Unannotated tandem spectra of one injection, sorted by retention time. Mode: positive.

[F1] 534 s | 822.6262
98.109 -- 10
146.985 -- 11
176.068 -- 9
184.074 -- 100
185.076 -- 12
280.849 -- 10
305.976 -- 9
335.185 -- 7
385.271 -- 8
414.950 -- 7
507.363 -- 11
546.616 -- 7
573.506 -- 7
595.502 -- 7
613.550 -- 15
617.019 -- 7
647.508 -- 7
705.476 -- 8
756.540 -- 7
759.517 -- 9
760.532 -- 10
761.668 -- 7
764.544 -- 13
766.584 -- 8
790.571 -- 9
819.593 -- 8
819.642 -- 9
820.456 -- 8

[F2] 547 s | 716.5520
104.106 -- 7
119.882 -- 8
133.084 -- 7
162.059 -- 7
167.971 -- 10
184.073 -- 100
184.111 -- 8
185.079 -- 12
186.072 -- 6
193.012 -- 7
196.867 -- 6
200.862 -- 8
223.894 -- 8
226.947 -- 6
265.258 -- 8
268.965 -- 9
301.204 -- 8
337.264 -- 8
339.290 -- 7
364.151 -- 7
366.142 -- 7
436.274 -- 6
440.253 -- 7
463.116 -- 6
484.701 -- 6
536.509 -- 6
714.497 -- 7
714.545 -- 8

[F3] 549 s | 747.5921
78.073 -- 4
111.080 -- 4
135.003 -- 4
155.177 -- 4
180.896 -- 4
184.073 -- 100
185.074 -- 8
305.278 -- 4
306.283 -- 4
307.288 -- 4
361.274 -- 5
387.288 -- 4
390.277 -- 7
400.977 -- 4
406.004 -- 4
470.818 -- 4
577.535 -- 5
603.535 -- 7
604.532 -- 5
606.562 -- 4
664.400 -- 4
706.484 -- 4
741.182 -- 3
743.588 -- 5
744.587 -- 24
745.490 -- 4
745.588 -- 14
747.585 -- 11

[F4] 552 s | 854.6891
97.026 -- 12
98.998 -- 10
117.089 -- 9
146.983 -- 9
184.073 -- 100
184.894 -- 9
185.073 -- 10
186.077 -- 8
188.032 -- 10
266.860 -- 8
396.931 -- 9
476.677 -- 8
477.771 -- 8
548.789 -- 8
713.536 -- 8
725.562 -- 8
732.508 -- 8
771.519 -- 8
772.509 -- 8
789.775 -- 8
790.578 -- 10
791.573 -- 12
792.589 -- 8
794.596 -- 12
795.589 -- 9
797.512 -- 14
806.556 -- 9
852.682 -- 10

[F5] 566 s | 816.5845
79.057 -- 8
95.087 -- 9
104.122 -- 7
124.998 -- 8
134.999 -- 8
146.979 -- 21
159.124 -- 7
184.072 -- 100
185.075 -- 8
185.107 -- 8
186.080 -- 10
208.001 -- 13
224.021 -- 7
275.096 -- 8
467.103 -- 7
523.279 -- 8
611.533 -- 14
615.853 -- 8
629.542 -- 10
632.546 -- 8
633.921 -- 8
634.524 -- 7
755.493 -- 12
755.631 -- 9
757.518 -- 22
758.511 -- 22
761.554 -- 9
816.576 -- 52

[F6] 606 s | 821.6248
82.944 -- 12
86.095 -- 12
107.022 -- 12
112.120 -- 11
146.975 -- 13
155.966 -- 12
177.162 -- 13
178.095 -- 14
184.073 -- 100
185.081 -- 16
261.963 -- 11
342.757 -- 11
358.051 -- 12
421.989 -- 12
488.894 -- 12
514.802 -- 11
524.385 -- 11
632.577 -- 11
637.546 -- 12
695.470 -- 18
741.741 -- 11
754.540 -- 15
755.533 -- 11
758.507 -- 12
759.526 -- 19
818.627 -- 13
818.889 -- 12
821.636 -- 15

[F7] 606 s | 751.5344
87.046 -- 37
149.128 -- 18
184.074 -- 34
203.128 -- 30
214.992 -- 20
254.202 -- 21
256.811 -- 20
337.278 -- 30
359.259 -- 19
361.278 -- 100
362.279 -- 33
364.256 -- 20
390.272 -- 28
391.284 -- 22
392.285 -- 47
393.284 -- 28
414.294 -- 19
415.890 -- 25
466.326 -- 20
561.756 -- 21
571.464 -- 24
611.540 -- 22
612.545 -- 29
695.457 -- 20
747.502 -- 20
748.512 -- 39
748.596 -- 28
749.539 -- 21

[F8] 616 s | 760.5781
99.007 -- 9
110.139 -- 8
124.998 -- 14
138.975 -- 10
146.987 -- 9
147.016 -- 9
184.073 -- 100
185.078 -- 7
186.079 -- 10
190.019 -- 8
216.915 -- 10
219.896 -- 8
226.951 -- 16
228.035 -- 8
258.822 -- 8
298.035 -- 9
304.980 -- 11
338.117 -- 8
344.795 -- 9
361.126 -- 12
420.781 -- 9
455.142 -- 8
472.796 -- 9
534.015 -- 9
572.649 -- 8
697.568 -- 8
758.520 -- 8
760.586 -- 13

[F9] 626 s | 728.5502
82.948 -- 17
109.103 -- 24
119.872 -- 14
159.110 -- 15
160.006 -- 16
160.034 -- 16
170.010 -- 13
177.112 -- 15
180.181 -- 14
183.212 -- 16
184.073 -- 100
193.992 -- 16
206.894 -- 15
226.961 -- 15
237.131 -- 15
242.849 -- 16
337.274 -- 14
339.290 -- 33
361.275 -- 15
364.315 -- 17
369.884 -- 14
390.266 -- 16
392.269 -- 17
394.094 -- 17
464.873 -- 14
544.496 -- 14
670.458 -- 14
684.490 -- 14

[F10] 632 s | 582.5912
146.054 -- 13
147.009 -- 11
150.935 -- 18
152.870 -- 11
162.049 -- 15
162.995 -- 14
164.105 -- 11
175.038 -- 11
175.955 -- 12
181.951 -- 15
198.027 -- 11
207.111 -- 12
226.097 -- 15
252.879 -- 16
255.005 -- 13
255.284 -- 14
257.270 -- 13
280.999 -- 16
281.290 -- 29
281.323 -- 16
282.276 -- 100
282.323 -- 12
283.284 -- 36
299.307 -- 20
300.300 -- 13
301.308 -- 13
403.924 -- 12
463.129 -- 13

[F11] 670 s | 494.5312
88.074 -- 11
104.004 -- 10
109.101 -- 11
134.870 -- 14
135.002 -- 12
147.016 -- 14
148.008 -- 10
149.036 -- 10
162.997 -- 8
184.894 -- 10
184.965 -- 13
185.896 -- 11
202.905 -- 11
219.207 -- 10
220.918 -- 11
226.956 -- 9
233.030 -- 10
241.269 -- 11
252.121 -- 9
252.873 -- 12
270.276 -- 15
283.264 -- 8
315.774 -- 11
326.705 -- 10
357.277 -- 11
371.004 -- 8
441.218 -- 9
494.526 -- 100

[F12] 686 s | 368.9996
87.985 -- 67
96.922 -- 53
107.965 -- 81
124.085 -- 81
132.993 -- 64
134.017 -- 62
135.006 -- 73
149.068 -- 100
163.001 -- 59
176.072 -- 84
177.979 -- 59
184.886 -- 66
187.096 -- 73
194.075 -- 52
198.859 -- 58
202.183 -- 67
203.100 -- 52
220.968 -- 56
232.904 -- 66
233.077 -- 77
234.019 -- 64
244.109 -- 85
264.146 -- 48
274.978 -- 64
303.161 -- 60
311.122 -- 60
324.320 -- 51
367.235 -- 64

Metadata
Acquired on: maXis
Study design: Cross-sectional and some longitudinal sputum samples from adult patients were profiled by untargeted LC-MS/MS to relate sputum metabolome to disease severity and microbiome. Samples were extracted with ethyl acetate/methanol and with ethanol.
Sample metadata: method: C18 reversed-phase, positive ESI, maXis qTOF; run type: pooled QC
Dataset: Cross Sectional CF Sputum Samples
Repository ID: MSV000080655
